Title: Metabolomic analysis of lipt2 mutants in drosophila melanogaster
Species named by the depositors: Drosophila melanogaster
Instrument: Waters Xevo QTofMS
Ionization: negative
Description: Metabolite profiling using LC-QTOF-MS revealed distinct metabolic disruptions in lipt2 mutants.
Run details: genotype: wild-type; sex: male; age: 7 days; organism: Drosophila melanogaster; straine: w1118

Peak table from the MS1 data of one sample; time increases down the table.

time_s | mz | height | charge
1144 | 202.987 | 1.0e1 | -
1144 | 249.974 | 8.1e0 | -
1144 | 240.802 | 4.2e0 | -
1144 | 117.928 | 1.6e1 | -
1144 | 134.949 | 1.2e1 | -
1144 | 226.819 | 4.1e0 | -
1145 | 172.835 | 2.4e1 | -
1145 | 197.807 | 1.5e1 | -
1145 | 195.815 | 1.2e1 | -
1145 | 219.045 | 8.1e0 | -
1146 | 120.931 | 7.1e0 | -
1146 | 332.702 | 5.9e0 | -
1146 | 180.940 | 3.0e0 | -
1147 | 318.730 | 4.1e0 | -
1147 | 157.993 | 4.1e0 | -
1148 | 134.944 | 1.7e1 | -
1148 | 127.002 | 2.4e1 | -
1148 | 216.926 | 1.1e1 | -
1148 | 258.764 | 1.0e1 | -
1148 | 114.054 | 6.1e0 | -
1148 | 220.922 | 5.1e0 | -
1148 | 104.952 | 3.0e0 | -
1149 | 196.879 | 8.1e0 | -
1149 | 159.845 | 6.1e0 | -
1150 | 200.098 | 2.8e1 | -
1150 | 162.839 | 1.3e1 | -
1150 | 184.830 | 1.2e1 | -
1150 | 146.872 | 8.1e0 | -
1150 | 194.881 | 7.1e0 | -
1151 | 197.807 | 2.2e1 | -
1151 | 216.999 | 1.9e1 | -
1151 | 119.033 | 9.1e0 | -
1151 | 245.898 | 6.1e0 | -
1151 | 318.730 | 4.1e0 | -
1151 | 202.095 | 1.5e1 | -
1151 | 163.839 | 3.0e0 | -
1152 | 74.943 | 7.1e0 | -
1153 | 161.842 | 7.5e0 | -
1153 | 347.962 | 4.1e0 | -
1153 | 207.010 | 2.0e0 | -
1153 | 132.944 | 2.8e1 | -
1153 | 182.837 | 8.1e0 | -
1153 | 225.937 | 7.7e0 | -
1154 | 196.874 | 8.5e0 | -
1154 | 352.938 | 3.0e0 | -
1155 | 377.086 | 6.1e0 | -
1155 | 114.052 | 8.1e0 | -
1155 | 349.969 | 7.8e0 | -
1155 | 159.840 | 5.3e0 | -
1156 | 299.011 | 4.1e0 | -
1157 | 168.840 | 2.8e1 | -
1157 | 221.851 | 1.3e1 | -
1158 | 291.996 | 1.0e1 | -
1158 | 118.967 | 2.3e1 | -
1158 | 160.841 | 7.1e0 | -
1159 | 216.928 | 1.5e1 | -
1159 | 192.884 | 1.4e1 | -
1159 | 334.693 | 9.1e0 | -
1160 | 195.811 | 1.5e1 | -
1160 | 184.832 | 1.3e1 | -
1160 | 217.005 | 2.3e1 | -
1160 | 117.931 | 1.0e1 | -
1161 | 125.045 | 5.1e0 | -
1162 | 102.959 | 1.0e1 | -
1162 | 202.091 | 9.1e0 | -
1162 | 112.896 | 1.1e1 | -
1162 | 144.871 | 7.1e0 | -
1163 | 217.047 | 2.2e1 | -
1163 | 118.929 | 1.2e1 | -
1165 | 157.987 | 4.7e0 | -
1165 | 332.708 | 8.1e0 | -
1165 | 114.054 | 4.1e0 | -
1166 | 219.854 | 1.5e1 | -
1166 | 179.847 | 5.1e0 | -
1167 | 94.925 | 2.5e1 | -
1167 | 216.924 | 8.1e0 | -
1167 | 656.434 | 3.0e0 | -
1167 | 192.959 | 1.4e1 | -
1168 | 176.831 | 4.1e0 | -
1169 | 168.839 | 1.9e1 | -
1169 | 164.837 | 7.1e0 | -
1169 | 332.697 | 4.1e0 | -
1169 | 127.003 | 2.9e1 | -
1169 | 170.832 | 2.7e1 | -
1169 | 184.833 | 1.1e1 | -
1169 | 194.878 | 1.0e1 | -
1169 | 242.798 | 8.1e0 | -
1170 | 192.876 | 1.2e1 | -
1171 | 161.840 | 3.7e0 | -
1172 | 336.967 | 5.1e0 | -
1172 | 242.967 | 5.1e0 | -
1172 | 179.841 | 4.1e0 | -
1172 | 159.950 | 3.0e0 | -
1173 | 158.988 | 1.3e1 | -
1173 | 146.870 | 6.4e0 | -
1173 | 183.886 | 3.0e0 | -
1174 | 117.925 | 7.5e0 | -
1174 | 114.929 | 5.1e0 | -
1174 | 128.003 | 3.0e0 | -
1174 | 158.933 | 8.9e0 | -
